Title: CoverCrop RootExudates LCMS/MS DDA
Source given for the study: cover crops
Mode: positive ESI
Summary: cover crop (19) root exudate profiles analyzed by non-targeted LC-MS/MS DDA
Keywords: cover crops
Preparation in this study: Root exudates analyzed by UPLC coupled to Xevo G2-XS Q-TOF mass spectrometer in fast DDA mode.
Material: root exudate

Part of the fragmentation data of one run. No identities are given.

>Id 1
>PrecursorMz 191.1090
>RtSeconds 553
68.981|0.161;91.054|0.067;110.009|0.141;115.053|0.053;127.059|0.077;
133.102|0.055;135.081|0.073;136.057|0.059;143.085|0.092;151.045|0.172;
151.055|1.000;165.066|0.065;175.128|0.059;189.075|0.215

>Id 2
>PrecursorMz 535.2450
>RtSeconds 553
179.073|0.044;222.071|0.036;237.151|0.046;241.105|1.000;242.111|0.089;
242.117|0.038;272.201|0.031;307.189|0.039;311.258|0.034;317.140|0.048;
317.158|0.288;369.138|0.035;481.420|0.039;494.157|0.078

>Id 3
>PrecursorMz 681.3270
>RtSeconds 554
211.112|1.000;211.128|0.293;212.118|0.333;297.176|0.315;297.189|0.668;
369.046|0.218;419.062|0.204;457.303|0.343;506.401|0.253;572.246|0.194;
607.278|0.179;622.788|0.199;637.346|0.189;671.862|0.199

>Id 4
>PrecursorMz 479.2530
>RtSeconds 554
123.119|0.088;131.044|0.083;198.116|0.150;312.180|0.091;337.186|0.200;
351.113|0.108;351.126|0.422;363.257|0.127;367.189|0.088;371.226|1.000;
380.194|0.174;416.216|0.138;418.275|0.106;433.228|0.151

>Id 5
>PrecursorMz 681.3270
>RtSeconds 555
102.065|0.070;167.044|0.084;184.078|0.061;211.108|0.390;261.858|0.070;
294.156|0.110;297.198|0.121;371.167|0.070;422.250|0.108;454.234|0.063;
464.167|0.067;641.332|0.159;663.354|0.131;681.328|1.000

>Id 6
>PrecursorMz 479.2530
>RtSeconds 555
141.046|0.126;283.177|0.094;351.132|1.000;352.135|0.090;369.142|0.090;
371.220|0.852;372.227|0.139;385.747|0.149;392.142|0.085;393.172|0.103;
396.137|0.103;416.205|0.108;419.308|0.122;433.213|0.090

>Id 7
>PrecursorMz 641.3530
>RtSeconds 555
107.059|0.096;180.103|0.114;180.116|0.101;201.093|0.128;227.115|0.166;
298.188|0.168;312.178|0.106;315.187|0.166;346.277|0.116;561.332|0.094;
570.442|0.119;597.234|0.133;598.344|0.109;641.360|1.000

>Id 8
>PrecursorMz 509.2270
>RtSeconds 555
81.072|0.875;122.059|0.840;161.062|0.482;210.102|0.429;319.259|0.571;
320.262|0.571;357.146|1.000;364.171|0.500;389.255|0.893;398.737|0.500;
424.228|0.429;468.211|0.804;468.240|0.447;480.148|0.464

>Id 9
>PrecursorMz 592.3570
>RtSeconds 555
211.112|0.065;211.120|0.034;271.172|0.031;278.189|0.087;281.200|0.027;
293.167|0.025;295.183|0.028;296.196|0.151;296.208|0.064;297.208|0.069;
311.201|0.034;511.251|0.025;574.369|1.000;575.373|0.431

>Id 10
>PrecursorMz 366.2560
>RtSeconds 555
87.045|0.094;88.050|0.076;89.056|0.092;100.118|0.062;103.035|0.183;
103.045|0.065;103.077|0.115;150.143|0.070;163.094|0.345;301.187|0.073;
325.217|1.000;326.213|0.263;326.230|0.131;366.261|0.059

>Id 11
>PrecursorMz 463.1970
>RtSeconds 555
189.088|0.093;213.104|0.105;235.125|0.076;253.165|0.090;269.150|0.079;
279.114|1.000;283.166|0.093;296.126|0.147;297.126|0.313;311.170|0.147;
335.152|0.159;376.181|0.213;434.212|0.112;445.211|0.102

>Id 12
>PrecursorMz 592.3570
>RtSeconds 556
211.107|0.045;211.115|0.104;278.184|0.054;278.207|0.040;295.168|0.075;
296.173|0.040;296.200|0.471;296.223|0.041;297.203|0.093;297.213|0.094;
500.169|0.041;510.076|0.051;574.369|1.000;575.366|0.304

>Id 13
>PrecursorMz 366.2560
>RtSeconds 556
71.089|0.032;83.089|0.043;87.046|0.149;103.039|0.030;109.071|0.073;
133.092|0.066;137.090|0.043;142.123|0.034;163.096|0.107;275.037|0.030;
325.214|1.000;326.213|0.272;326.233|0.079;366.253|0.082

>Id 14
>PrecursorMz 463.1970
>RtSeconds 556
102.065|0.167;253.157|0.120;267.171|0.120;279.112|1.000;280.135|0.118;
283.176|0.171;293.154|0.159;296.173|0.152;297.120|0.346;297.133|0.222;
311.169|0.135;311.180|0.138;314.194|0.216;445.217|0.155

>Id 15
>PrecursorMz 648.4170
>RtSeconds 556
237.131|0.585;297.188|0.631;313.235|1.000;317.216|0.754;320.231|0.616;
336.183|0.554;357.135|0.662;363.143|0.508;387.388|0.569;483.273|0.631;
495.264|0.631;589.015|0.508;608.367|1.000;631.404|0.569

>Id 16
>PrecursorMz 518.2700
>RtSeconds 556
197.103|0.091;257.117|0.108;257.128|0.151;259.135|0.091;289.140|0.204;
303.163|0.354;317.132|0.156;331.139|0.098;335.191|0.253;349.208|0.098;
362.179|0.128;363.182|1.000;460.265|0.098;501.294|0.109

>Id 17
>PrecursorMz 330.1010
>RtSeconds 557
130.077|0.313;195.120|0.398;196.129|0.196;209.107|0.301;210.114|0.190;
214.143|0.175;224.114|0.231;224.124|0.184;246.068|0.203;252.140|1.000;
252.162|0.232;257.209|0.195;285.191|0.313;313.096|0.276

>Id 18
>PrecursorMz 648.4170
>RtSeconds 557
117.096|0.356;235.116|0.504;251.154|0.408;253.285|0.365;271.147|0.547;
286.979|0.365;301.146|0.382;313.231|0.877;357.150|1.000;547.349|0.391;
552.875|0.374;604.354|0.617;631.155|0.391;631.310|0.547

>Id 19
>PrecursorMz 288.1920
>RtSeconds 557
105.069|0.338;107.082|0.362;115.062|0.312;121.102|0.525;135.120|0.375;
153.080|1.000;155.085|0.600;160.953|0.350;164.111|0.425;179.095|0.675;
210.111|0.350;243.132|0.513;247.110|0.500;247.259|0.325

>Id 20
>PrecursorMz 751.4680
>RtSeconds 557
133.088|0.147;357.145|0.161;357.159|0.171;404.237|0.172;453.733|0.180;
665.317|0.158;669.298|0.273;669.326|0.772;670.315|1.000;671.304|0.187;
671.322|0.198;687.308|0.155;687.333|0.171;693.319|0.308

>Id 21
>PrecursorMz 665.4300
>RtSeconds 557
130.039|0.816;295.174|0.483;297.212|0.616;335.176|0.733;357.147|0.900;
371.190|0.916;387.121|0.550;401.220|0.600;431.300|0.566;433.968|0.517;
519.248|1.000;594.314|0.650;642.328|0.683;643.903|0.550

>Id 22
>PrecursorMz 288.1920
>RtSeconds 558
79.056|0.453;81.067|0.374;91.054|1.000;93.077|0.424;95.045|0.325;
135.119|0.503;147.080|0.365;150.099|0.513;156.100|0.325;157.097|0.325;
173.022|0.365;199.107|0.276;229.129|0.720;258.215|0.374

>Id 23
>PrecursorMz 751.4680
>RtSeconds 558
297.184|0.143;327.855|0.190;357.149|0.241;357.179|0.173;439.259|0.224;
450.320|0.165;475.203|0.160;669.298|1.000;669.324|0.445;670.315|0.709;
671.325|0.198;688.319|0.240;688.342|0.211;689.264|0.266

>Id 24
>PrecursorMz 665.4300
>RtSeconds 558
187.120|0.800;211.117|0.967;320.241|0.500;337.180|0.583;371.123|0.550;
391.139|0.600;482.213|0.850;484.187|0.633;543.960|0.583;569.690|0.850;
592.282|0.617;606.274|0.867;612.347|0.700;636.367|1.000

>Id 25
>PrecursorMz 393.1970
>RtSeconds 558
87.046|0.343;89.063|0.540;103.041|0.620;121.088|0.540;171.086|0.460;
180.061|0.460;251.150|0.410;292.182|0.320;295.260|0.790;310.927|0.530;
345.174|0.450;352.151|0.470;353.167|1.000;364.182|0.450

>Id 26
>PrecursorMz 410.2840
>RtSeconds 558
87.043|0.381;89.061|0.649;103.039|0.997;103.046|0.348;121.086|0.760;
131.073|1.000;133.086|0.431;207.122|0.663;251.149|0.716;251.161|0.155;
253.140|0.254;269.157|0.181;279.139|0.364;279.153|0.195

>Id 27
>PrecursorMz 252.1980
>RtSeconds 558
95.084|0.496;105.075|0.363;135.117|0.601;137.133|0.372;152.978|0.355;
157.098|0.339;168.097|0.372;180.096|0.372;181.106|0.881;195.110|1.000;
196.106|0.347;207.113|0.479;224.078|0.430;237.163|0.322

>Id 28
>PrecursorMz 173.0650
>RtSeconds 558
91.056|0.139;92.038|0.060;105.073|1.000;115.053|0.268;115.060|0.237;
117.072|0.172;127.053|0.126;127.064|0.144;128.063|0.326;129.064|0.081;
129.070|0.230;130.077|0.426;144.068|0.078;145.102|0.186

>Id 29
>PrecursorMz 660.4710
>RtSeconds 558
99.114|0.338;133.081|0.879;133.090|0.390;177.114|0.557;207.068|0.285;
207.080|0.377;223.079|0.377;229.214|0.623;233.198|0.315;315.203|0.331;
329.187|1.000;393.296|0.315;643.442|0.338;644.477|0.392

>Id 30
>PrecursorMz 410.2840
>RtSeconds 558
89.059|0.414;103.040|0.991;121.086|0.581;131.070|0.657;131.092|0.290;
133.086|1.000;147.064|0.270;151.096|0.134;151.104|0.125;207.123|0.477;
251.138|0.347;251.151|0.136;269.158|0.200;279.139|0.226

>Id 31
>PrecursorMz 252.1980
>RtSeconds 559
117.074|0.379;131.085|0.526;146.111|0.431;152.107|0.431;158.113|0.397;
180.103|0.440;180.143|0.466;181.104|0.466;182.113|0.405;184.120|0.414;
210.136|1.000;222.098|0.371;224.144|0.553;236.151|0.474

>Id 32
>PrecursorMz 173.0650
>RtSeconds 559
79.056|0.074;91.053|0.089;105.070|1.000;115.054|0.488;116.062|0.095;
117.067|0.093;127.056|0.151;128.054|0.064;128.063|0.231;129.071|0.655;
130.075|0.618;145.099|0.180;157.059|0.057;157.072|0.077

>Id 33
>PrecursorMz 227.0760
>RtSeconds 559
116.110|0.272;141.072|0.352;155.089|0.343;156.091|0.245;157.099|0.348;
165.071|0.453;165.082|0.343;166.074|0.638;181.104|1.000;194.075|0.422;
197.097|0.489;198.106|0.377;199.118|0.292;209.098|0.759

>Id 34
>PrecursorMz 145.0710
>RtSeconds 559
79.051|0.134;91.054|0.338;103.053|0.283;105.066|0.641;105.075|0.698;
115.054|0.634;116.059|0.156;117.072|0.184;127.054|0.186;127.060|0.182;
128.062|0.442;128.068|0.177;129.069|1.000;130.076|0.326

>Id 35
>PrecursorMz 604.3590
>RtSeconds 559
210.118|0.142;211.117|0.151;227.111|0.267;281.151|0.104;324.234|0.566;
324.245|0.188;403.209|0.180;417.180|0.116;417.198|0.466;449.211|0.170;
449.233|0.139;465.245|0.111;506.338|0.135;604.365|1.000

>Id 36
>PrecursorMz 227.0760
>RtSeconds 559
141.068|0.173;143.091|0.174;153.073|0.199;155.086|0.212;156.095|0.282;
165.068|0.463;165.077|0.356;166.077|0.708;166.085|0.258;167.086|0.196;
181.104|0.410;194.073|0.220;198.106|0.492;209.098|1.000

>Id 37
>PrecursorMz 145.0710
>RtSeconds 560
80.060|0.140;91.053|0.158;103.053|0.177;105.072|1.000;105.077|0.235;
115.054|0.941;116.057|0.107;117.071|0.287;127.054|0.307;128.061|0.424;
129.068|0.395;129.075|0.474;130.078|0.686;131.052|0.119

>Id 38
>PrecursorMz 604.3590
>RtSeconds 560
232.110|0.284;267.164|0.245;328.261|0.303;359.176|0.252;367.152|0.245;
389.780|0.284;417.172|0.316;417.195|0.594;421.238|0.278;449.221|1.000;
465.242|0.568;485.299|0.458;497.304|0.445;586.240|0.297

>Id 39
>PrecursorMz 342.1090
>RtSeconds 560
199.120|0.362;211.117|0.293;214.083|0.368;227.101|0.326;241.123|0.660;
241.141|0.418;242.100|0.418;253.158|0.492;257.105|0.293;259.075|0.284;
269.154|0.295;272.091|1.000;273.097|0.690;301.077|0.314

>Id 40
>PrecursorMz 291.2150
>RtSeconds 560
89.065|0.293;109.101|0.307;161.042|0.285;177.087|0.271;189.074|0.489;
218.104|0.365;225.123|0.369;232.115|0.604;234.123|0.257;236.112|1.000;
244.121|0.635;259.138|0.738;277.139|0.289;277.188|0.262

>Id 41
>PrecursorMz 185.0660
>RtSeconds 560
115.058|0.190;127.055|0.197;128.062|0.736;129.070|0.265;131.084|0.196;
141.068|0.762;141.076|0.297;142.077|1.000;143.083|0.444;152.061|0.281;
153.073|0.126;155.091|0.152;169.064|0.334;170.076|0.310

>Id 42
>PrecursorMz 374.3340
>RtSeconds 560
88.075|0.052;104.071|0.014;118.087|0.036;122.080|0.018;122.086|0.041;
267.143|0.014;268.160|0.011;285.169|0.018;312.325|0.015;326.343|1.000;
327.346|0.172;334.186|0.035;339.360|0.012;356.351|0.042

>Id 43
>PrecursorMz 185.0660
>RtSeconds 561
115.050|0.162;115.055|0.218;128.057|0.132;128.064|0.226;129.068|0.167;
141.070|0.434;142.077|1.000;143.083|0.079;152.068|0.087;155.087|0.103;
165.070|0.083;169.065|0.218;170.068|0.252;171.118|0.103

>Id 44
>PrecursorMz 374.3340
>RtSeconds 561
74.062|0.017;88.077|0.053;118.085|0.041;118.092|0.022;122.082|0.052;
312.327|0.025;326.342|1.000;327.347|0.161;356.342|0.028;356.356|0.049

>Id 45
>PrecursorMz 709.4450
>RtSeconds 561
119.084|0.264;248.200|0.283;297.197|0.193;338.160|0.257;347.203|0.199;
356.192|0.219;357.151|1.000;361.209|0.212;375.195|0.277;475.230|0.257;
511.101|0.264;511.153|0.232;669.302|0.791;695.951|0.193

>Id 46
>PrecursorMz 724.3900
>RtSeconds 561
59.052|0.023;120.080|0.046;133.086|0.028;190.997|0.022;199.129|0.048;
243.122|0.023;297.191|0.026;355.217|0.022;388.178|0.030;577.446|0.035;
587.303|0.037;665.412|0.031;706.405|0.034;724.400|1.000

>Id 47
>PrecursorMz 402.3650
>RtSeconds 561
88.081|0.063;169.100|0.030;177.131|0.030;213.953|0.031;267.186|0.029;
271.131|0.038;320.299|0.047;340.267|0.030;340.357|1.000;341.356|0.119;
351.684|0.053;357.200|0.030;384.389|0.058;385.398|0.031

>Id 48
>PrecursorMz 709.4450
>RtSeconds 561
211.115|0.416;267.184|0.363;357.144|1.000;375.128|0.566;377.166|0.336;
393.191|0.318;401.132|0.257;456.113|0.336;461.173|0.398;576.675|0.372;
579.827|0.549;653.699|0.708;683.351|0.434;692.837|0.363

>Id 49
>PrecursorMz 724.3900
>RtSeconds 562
102.070|0.100;211.125|0.075;327.194|0.063;390.107|0.058;454.219|0.061;
527.010|0.065;543.170|0.050;563.261|0.082;563.366|0.057;685.838|0.062;
689.382|0.050;708.865|0.065;716.422|0.050;724.397|1.000

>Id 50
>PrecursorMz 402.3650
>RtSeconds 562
99.041|0.056;102.091|0.154;102.095|0.073;119.089|0.063;141.080|0.089;
197.103|0.061;320.035|0.096;340.357|1.000;341.369|0.134;357.253|0.106;
358.181|0.076;361.238|0.056;363.178|0.087;384.374|0.076

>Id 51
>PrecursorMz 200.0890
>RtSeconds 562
128.062|0.051;129.067|0.083;141.070|0.151;142.078|0.088;157.102|0.144;
159.075|0.048;166.077|0.094;170.069|0.241;170.079|0.083;171.083|0.159;
181.097|0.042;185.096|1.000;186.075|0.045;186.100|0.120

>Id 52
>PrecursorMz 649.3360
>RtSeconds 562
155.104|0.206;207.065|0.188;211.111|1.000;257.125|0.229;279.175|0.230;
279.190|0.244;296.097|0.236;335.160|0.158;335.170|0.272;352.208|0.225;
353.170|0.390;469.234|0.173;506.469|0.158;609.357|0.180

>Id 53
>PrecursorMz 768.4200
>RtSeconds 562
133.082|0.044;133.088|0.114;281.125|0.046;295.173|0.050;441.284|0.056;
625.671|0.034;639.336|0.087;679.647|0.038;686.272|0.062;686.297|0.138;
689.962|0.051;709.367|0.033;727.277|0.082;768.421|1.000

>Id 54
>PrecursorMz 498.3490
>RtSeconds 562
133.088|0.031;160.076|0.057;203.141|0.032;213.123|0.046;219.177|1.000;
220.180|0.176;245.034|0.036;280.207|0.590;281.209|0.169;307.163|0.033;
357.146|0.101;376.175|0.030;402.197|0.040;455.247|0.033

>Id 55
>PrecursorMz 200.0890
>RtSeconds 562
128.061|0.131;129.064|0.059;141.071|0.116;142.072|0.116;143.081|0.123;
157.060|0.052;157.099|0.052;167.082|0.082;168.098|0.063;170.071|0.262;
170.078|0.118;185.097|1.000;186.098|0.122;186.111|0.110

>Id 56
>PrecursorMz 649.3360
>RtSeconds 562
178.121|0.295;211.106|1.000;211.117|0.969;251.152|0.310;290.107|0.240;
307.130|0.496;333.249|0.295;337.183|0.256;338.216|0.365;353.173|0.558;
459.380|0.256;483.200|0.240;595.321|0.566;618.342|0.256

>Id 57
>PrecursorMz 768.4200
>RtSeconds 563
199.122|0.177;211.118|0.304;357.148|0.397;448.310|0.172;545.301|0.162;
596.552|0.231;637.349|0.157;644.307|0.186;659.028|0.412;686.287|1.000;
686.318|0.153;687.296|0.564;751.299|0.216;752.074|0.206

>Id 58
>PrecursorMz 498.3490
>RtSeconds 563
87.049|0.068;89.060|0.084;103.040|0.102;123.086|0.075;133.085|0.182;
135.125|0.069;147.065|0.095;219.174|0.873;219.188|0.145;280.205|1.000;
281.223|0.126;307.231|0.066;376.180|0.094;498.354|0.098

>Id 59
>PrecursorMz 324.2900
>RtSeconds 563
83.086|0.199;109.102|0.425;195.111|0.258;210.092|0.481;236.110|0.199;
237.109|0.356;237.121|0.675;238.120|0.252;254.117|1.000;255.115|0.248;
255.135|0.179;268.185|0.245;283.209|0.232;284.201|0.689

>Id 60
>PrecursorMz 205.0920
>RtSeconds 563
133.063|0.196;141.076|0.269;147.080|0.235;158.075|0.568;159.077|0.248;
161.061|0.492;162.069|0.148;164.063|1.000;165.068|0.207;175.074|0.757;
175.086|0.218;176.081|0.561;189.095|0.603;190.102|0.349

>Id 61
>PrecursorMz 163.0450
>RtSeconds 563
77.037|0.461;77.042|0.697;91.057|0.719;103.060|0.134;105.035|1.000;
105.041|0.298;105.067|0.095;105.073|0.168;113.044|0.163;115.052|0.364;
115.062|0.347;120.050|0.099;121.065|0.158;148.050|0.114

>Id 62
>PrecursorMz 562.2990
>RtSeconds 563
87.046|0.040;105.074|0.071;205.156|0.042;263.189|0.056;325.032|0.043;
346.224|0.047;358.236|0.092;359.148|0.041;364.265|1.000;364.289|0.121;
374.225|0.057;429.172|0.064;439.812|0.047;562.291|0.066

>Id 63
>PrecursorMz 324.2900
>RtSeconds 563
69.078|0.411;95.091|0.799;104.999|0.307;137.136|0.466;185.093|0.347;
185.104|0.963;237.083|0.398;237.119|1.000;254.125|0.358;255.127|0.812;
268.136|0.307;284.196|0.878;284.207|0.860;292.134|0.398

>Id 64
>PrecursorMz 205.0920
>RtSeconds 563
135.081|0.198;149.104|0.177;158.073|0.230;159.082|0.454;161.062|0.290;
164.062|1.000;172.088|0.196;175.071|0.227;175.083|0.373;176.082|0.252;
176.092|0.198;189.093|0.653;190.096|0.237;191.076|0.185

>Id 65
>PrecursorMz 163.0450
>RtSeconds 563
65.039|0.320;77.040|1.000;78.043|0.088;82.013|0.130;91.053|0.396;
105.031|0.366;105.040|0.247;107.049|0.124;115.057|0.656;116.062|0.366;
120.055|0.136;123.014|0.127;147.098|0.230;161.039|0.251

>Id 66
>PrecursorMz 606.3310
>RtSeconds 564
223.116|0.243;363.223|0.307;391.209|0.809;419.205|0.855;419.230|0.273;
433.214|0.440;433.233|0.266;451.234|1.000;452.232|0.275;452.245|0.215;
465.248|0.439;466.247|0.356;483.256|0.207;606.330|0.571

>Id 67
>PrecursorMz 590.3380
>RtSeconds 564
105.066|0.018;211.111|1.000;211.124|0.126;212.116|0.120;212.128|0.045;
253.126|0.032;280.206|0.126;281.199|0.017;281.207|0.027;295.169|0.021;
296.209|0.020;403.157|0.015;478.374|0.016;549.280|0.018

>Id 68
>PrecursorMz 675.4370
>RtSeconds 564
89.061|0.554;119.113|0.723;204.209|0.661;246.025|0.569;326.179|0.477;
329.185|0.584;362.125|0.584;362.240|0.507;507.089|1.000;619.279|0.431;
635.389|0.858;654.012|0.954;657.348|0.723;658.295|0.462

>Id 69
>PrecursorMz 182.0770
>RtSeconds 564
115.056|0.085;128.062|0.064;129.074|0.073;141.069|0.065;152.062|0.942;
152.073|0.193;153.067|0.411;155.084|0.119;155.093|0.072;165.070|0.862;
165.078|0.349;166.078|0.833;166.089|0.132;167.086|1.000

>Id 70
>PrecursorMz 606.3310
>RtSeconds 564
279.184|0.096;337.175|0.128;337.194|0.144;359.191|0.141;387.172|0.132;
391.213|0.450;419.208|1.000;420.210|0.223;433.216|0.215;437.248|0.144;
437.285|0.097;451.235|0.472;452.242|0.202;465.250|0.253

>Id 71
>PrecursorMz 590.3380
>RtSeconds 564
105.070|0.020;211.113|1.000;212.116|0.109;241.192|0.011;253.121|0.030;
261.097|0.011;280.206|0.134;295.168|0.045;296.195|0.016;296.209|0.038;
297.200|0.011;478.359|0.013;487.344|0.015

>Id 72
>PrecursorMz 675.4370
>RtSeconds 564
105.077|0.434;163.078|0.369;177.118|0.421;184.080|0.697;221.137|0.395;
358.207|0.434;392.251|0.724;404.225|1.000;579.495|0.697;605.410|0.382;
620.133|0.408;623.873|0.619;635.384|0.606;657.415|0.566

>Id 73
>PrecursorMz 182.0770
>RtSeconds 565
115.056|0.182;141.070|0.104;152.061|0.831;152.068|0.242;153.066|0.316;
153.076|0.132;155.089|0.099;165.069|0.869;165.080|0.177;166.073|0.482;
166.082|0.383;167.084|1.000;168.088|0.091;179.091|0.097

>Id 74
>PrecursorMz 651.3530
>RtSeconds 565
89.064|0.069;144.082|0.075;196.138|0.115;253.153|0.080;279.179|0.073;
295.186|0.090;298.202|0.117;300.167|0.079;314.202|0.101;337.180|1.000;
338.189|0.314;453.217|0.080;522.016|0.090;610.265|0.245

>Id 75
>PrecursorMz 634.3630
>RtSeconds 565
133.091|0.225;144.074|0.149;166.099|0.145;188.102|0.268;211.113|0.143;
250.123|0.134;279.182|0.171;321.207|0.366;354.213|0.119;468.110|0.137;
468.717|0.293;525.286|0.155;616.368|0.143;634.365|1.000

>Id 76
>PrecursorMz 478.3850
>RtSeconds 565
83.088|0.202;100.110|0.397;100.115|1.000;182.166|0.164;210.153|0.595;
225.100|0.092;227.156|0.173;279.178|0.105;297.153|0.117;337.190|0.122;
379.295|0.123;401.219|0.128;433.225|0.122;478.384|0.141

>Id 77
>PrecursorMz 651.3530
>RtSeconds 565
144.083|0.081;196.144|0.102;250.072|0.051;268.215|0.041;271.173|0.043;
306.210|0.063;337.177|1.000;337.241|0.042;338.166|0.088;338.185|0.175;
445.226|0.085;611.274|0.050;634.408|0.046;651.360|0.660

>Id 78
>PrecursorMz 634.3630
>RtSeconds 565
133.090|0.581;177.113|1.000;241.134|0.442;278.200|0.453;295.170|0.453;
297.184|0.814;322.220|0.918;331.251|0.721;335.185|0.686;439.254|0.861;
471.200|0.465;515.309|0.453;573.213|0.558;577.412|0.573

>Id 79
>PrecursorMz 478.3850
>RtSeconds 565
95.092|0.129;100.112|1.000;193.059|0.194;197.047|0.105;209.098|0.142;
209.121|0.107;210.153|0.399;308.267|0.121;312.177|0.105;351.130|0.154;
357.142|0.096;380.286|0.156;394.189|0.152;419.205|0.093

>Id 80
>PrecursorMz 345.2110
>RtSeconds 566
83.090|0.639;109.065|0.289;110.985|0.361;123.114|0.392;128.063|0.371;
156.073|0.320;156.093|0.382;171.079|0.663;223.162|0.594;265.157|0.381;
304.183|0.361;305.191|1.000;327.153|0.309;331.175|0.309

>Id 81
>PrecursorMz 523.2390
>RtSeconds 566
96.084|0.165;101.074|0.180;133.094|0.495;135.083|0.280;163.145|0.245;
237.068|0.160;294.200|0.315;294.215|0.165;334.254|0.180;397.250|0.165;
461.280|0.200;495.242|0.270;505.264|1.000;506.277|0.285

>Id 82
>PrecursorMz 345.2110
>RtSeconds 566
67.054|0.288;133.104|0.296;176.126|0.296;212.123|0.697;223.158|0.405;
230.126|0.296;244.139|0.410;257.056|0.427;258.168|0.488;265.167|0.314;
299.164|0.296;304.190|0.348;305.199|1.000;305.213|0.333

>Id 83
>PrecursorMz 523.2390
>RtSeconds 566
100.112|0.626;165.004|0.685;221.158|0.283;233.206|0.723;245.191|0.283;
253.129|0.293;353.182|0.342;365.791|0.587;425.221|0.401;461.282|0.608;
461.300|1.000;505.244|0.518;506.266|0.597;506.285|0.421

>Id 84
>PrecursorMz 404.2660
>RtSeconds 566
95.084|0.340;149.137|0.425;161.132|0.352;248.122|0.595;264.133|0.401;
277.186|0.340;302.146|0.510;307.092|0.425;322.225|0.449;363.195|0.389;
363.245|0.461;365.131|0.408;365.150|1.000;377.252|0.425

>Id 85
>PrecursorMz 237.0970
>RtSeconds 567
126.026|0.073;167.087|0.062;179.085|0.231;193.103|0.083;194.074|0.261;
195.078|0.094;207.081|1.000;208.115|0.085;209.094|0.129;221.093|0.384;
221.105|0.096;222.103|0.445;222.112|0.151;223.108|0.088

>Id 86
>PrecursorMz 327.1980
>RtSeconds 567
105.073|0.244;139.118|0.202;151.078|0.653;171.091|0.286;173.107|0.294;
178.137|0.197;189.094|0.571;203.107|0.218;209.093|0.223;225.094|0.197;
269.124|1.000;286.208|0.307;295.147|0.248;327.194|0.339

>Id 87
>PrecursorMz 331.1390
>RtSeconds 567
161.061|0.549;196.129|1.000;203.100|0.439;207.087|0.505;211.111|0.616;
217.089|0.538;225.084|0.668;225.093|0.473;227.114|0.538;232.121|0.451;
239.108|0.769;243.103|0.605;267.170|0.648;285.183|0.616

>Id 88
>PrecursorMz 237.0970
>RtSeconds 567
96.997|0.077;111.969|0.090;126.023|0.147;163.117|0.081;166.074|0.076;
179.081|0.073;193.105|0.157;195.116|0.086;207.080|0.830;207.090|0.573;
209.094|0.098;221.096|0.719;222.104|1.000;223.113|0.124

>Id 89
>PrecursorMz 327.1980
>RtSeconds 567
121.109|0.344;123.049|0.243;131.085|0.211;147.089|0.211;151.078|0.619;
171.084|0.231;197.092|0.199;236.117|0.238;241.089|0.585;242.092|0.336;
243.105|0.485;269.120|1.000;271.133|0.534;311.194|0.287

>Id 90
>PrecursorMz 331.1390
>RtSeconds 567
110.106|0.400;128.063|0.511;193.056|0.478;198.120|0.622;211.114|0.517;
225.092|0.422;227.110|0.489;228.113|0.411;239.107|0.556;246.229|1.000;
258.144|0.544;267.145|0.500;291.179|0.478;313.179|0.400

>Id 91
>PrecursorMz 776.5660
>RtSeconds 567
59.047|0.100;59.054|0.220;115.075|0.270;117.091|1.000;175.132|0.973;
175.142|0.257;176.141|0.212;189.099|0.107;233.173|0.233;465.340|0.122;
721.387|0.107;759.537|0.235;760.263|0.110;776.575|0.337
